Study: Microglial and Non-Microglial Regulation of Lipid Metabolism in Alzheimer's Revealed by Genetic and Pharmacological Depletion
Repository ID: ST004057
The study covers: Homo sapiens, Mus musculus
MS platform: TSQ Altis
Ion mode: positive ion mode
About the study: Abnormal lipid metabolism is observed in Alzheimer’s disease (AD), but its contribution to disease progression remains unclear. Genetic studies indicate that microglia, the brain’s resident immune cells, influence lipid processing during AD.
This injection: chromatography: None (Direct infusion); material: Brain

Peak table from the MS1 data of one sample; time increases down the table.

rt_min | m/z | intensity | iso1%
6.03 | 747.5 | 3.2e5 | -
6.03 | 746.8 | 2.5e5 | -
6.03 | 903.5 | 2.4e5 | -
6.05 | 862.4 | 2.7e5 | -
6.05 | 986.6 | 2.3e5 | 78
6.06 | 749.5 | 4.5e5 | -
6.06 | 968.8 | 2.5e5 | 46
6.07 | 952.7 | 2.4e5 | 80
6.09 | 786.5 | 3.7e5 | -
6.09 | 880.1 | 2.8e5 | -
6.10 | 878.6 | 4.0e5 | -
6.10 | 879.5 | 3.7e5 | -
6.10 | 751.2 | 2.6e5 | -
6.10 | 963.8 | 2.3e5 | 87
6.11 | 801.5 | 5.0e5 | -
6.11 | 965.6 | 2.6e5 | -
6.13 | 787.5 | 4.1e5 | -
6.13 | 863.6 | 2.5e5 | -
6.14 | 613.4 | 5.8e5 | -
6.14 | 854.5 | 3.4e5 | -
6.14 | 855.4 | 3.4e5 | -
6.15 | 648.9 | 3.2e5 | -
6.15 | 719.7 | 2.5e5 | -
6.17 | 822.7 | 3.3e5 | 71
6.17 | 868.7 | 3.0e5 | -
6.17 | 977.8 | 2.3e5 | -
6.18 | 946.8 | 1.7e6 | -
6.18 | 622.2 | 2.6e5 | -
6.19 | 699.5 | 7.0e5 | -
6.19 | 698.5 | 4.4e5 | -
6.19 | 867.4 | 3.4e5 | -
6.19 | 838.5 | 3.3e5 | -
6.19 | 928.7 | 3.2e5 | -
6.19 | 837.5 | 2.9e5 | -
6.19 | 609.9 | 2.7e5 | -
6.19 | 705.1 | 2.3e5 | -
6.21 | 685.4 | 7.7e5 | 53
6.21 | 851.9 | 2.9e5 | -
6.21 | 685.9 | 2.4e5 | -
6.21 | 713.9 | 2.4e5 | -
6.22 | 808.6 | 6.1e5 | -
6.22 | 943.7 | 4.5e5 | -
6.22 | 944.7 | 4.3e5 | -
6.25 | 620.1 | 4.0e5 | -
6.25 | 621.0 | 4.0e5 | -
6.25 | 864.6 | 3.6e5 | 67
6.25 | 762.6 | 2.3e5 | -
6.26 | 652.4 | 7.5e5 | -
6.26 | 653.4 | 5.5e5 | -
6.26 | 918.2 | 2.9e5 | 63
6.26 | 629.7 | 2.6e5 | -
6.27 | 691.8 | 2.4e5 | -
6.30 | 615.4 | 7.0e5 | -
6.30 | 890.5 | 3.3e5 | 88
6.30 | 811.6 | 2.4e5 | -
6.31 | 872.3 | 4.4e5 | -
6.31 | 715.8 | 2.3e5 | -
6.31 | 965.3 | 2.3e5 | -
6.33 | 687.4 | 4.2e5 | -
6.33 | 628.5 | 3.0e5 | -
6.34 | 631.6 | 2.5e5 | -
6.37 | 706.4 | 3.2e5 | -
6.37 | 968.3 | 2.7e5 | -
6.37 | 874.4 | 2.5e5 | -
6.38 | 716.2 | 3.3e5 | 58
6.38 | 634.8 | 2.8e5 | -
6.39 | 787.6 | 6.0e5 | -
6.39 | 872.6 | 4.3e5 | 50
6.39 | 645.6 | 4.1e5 | -
6.39 | 646.4 | 3.6e5 | -
6.39 | 647.3 | 3.5e5 | 56
6.41 | 623.5 | 3.5e5 | 63
6.42 | 733.5 | 5.7e5 | -
6.42 | 736.4 | 2.6e5 | -
6.43 | 619.3 | 3.9e5 | -
6.43 | 729.0 | 3.3e5 | -
6.43 | 621.3 | 3.0e5 | -
6.43 | 625.6 | 2.4e5 | -
6.45 | 881.4 | 3.2e5 | -
6.45 | 772.8 | 2.4e5 | -
6.45 | 707.4 | 2.4e5 | -
6.46 | 804.5 | 8.2e5 | -
6.46 | 665.3 | 3.9e5 | -
6.47 | 734.5 | 5.5e5 | -
6.47 | 866.5 | 3.1e5 | -
6.47 | 865.4 | 2.5e5 | -
6.50 | 708.5 | 3.4e5 | -
6.51 | 605.3 | 7.9e5 | -
6.51 | 897.4 | 5.2e5 | -
6.53 | 806.5 | 6.9e5 | 46
6.53 | 954.6 | 3.2e5 | -
6.53 | 676.4 | 3.0e5 | -
6.53 | 732.6 | 2.6e5 | -
6.54 | 630.9 | 2.9e5 | -
6.54 | 631.7 | 2.6e5 | -
6.54 | 854.5 | 2.5e5 | -
6.54 | 916.7 | 2.4e5 | 66
6.54 | 746.3 | 2.4e5 | -
6.55 | 727.4 | 4.8e5 | -
6.55 | 643.1 | 2.4e5 | -
